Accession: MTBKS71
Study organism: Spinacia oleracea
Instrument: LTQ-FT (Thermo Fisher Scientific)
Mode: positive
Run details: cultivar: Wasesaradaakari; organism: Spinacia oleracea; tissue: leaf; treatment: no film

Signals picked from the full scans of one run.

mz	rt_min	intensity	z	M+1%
425.259	22.63	1.4e4	-	-
888.730	22.63	1.3e4	-	-
425.094	22.63	8.5e3	-	-
789.757	22.67	2.0e4	-	-
888.531	22.67	1.5e4	-	-
1105.644	22.67	1.4e4	-	-
921.387	22.67	1.3e4	-	-
807.937	22.67	1.0e4	-	-
847.232	22.70	2.5e4	1	73
502.581	22.70	1.7e4	-	-
394.890	22.70	1.5e4	-	-
619.131	22.70	1.3e4	-	-
987.251	22.70	1.1e4	-	-
1299.551	22.70	9.0e3	-	-
266.233	22.70	8.5e3	-	-
633.241	22.70	7.3e3	-	-
614.262	22.74	2.4e4	-	-
691.041	22.74	2.3e4	-	-
1382.037	22.74	1.6e4	-	-
425.263	22.74	1.4e4	-	-
611.162	22.74	1.2e4	-	-
1141.272	22.77	2.6e4	1	56
552.837	22.77	2.0e4	-	-
1281.579	22.77	1.5e4	-	-
491.301	22.77	1.3e4	1	38
540.948	22.81	2.2e4	-	-
520.276	22.81	2.1e4	-	-
378.030	22.81	7.5e3	-	-
1105.509	22.84	2.1e4	-	-
425.247	22.84	1.6e4	-	-
932.322	22.84	1.4e4	1	50
451.164	22.84	1.1e4	-	-
308.001	22.84	1.1e4	-	-
1171.280	22.84	9.6e3	-	-
997.357	22.84	9.1e3	-	-
1103.391	22.87	2.3e4	1	68
685.163	22.87	1.4e4	-	-
1057.472	22.87	1.4e4	2	118
552.829	22.90	2.8e4	-	-
394.884	22.90	2.3e4	-	-
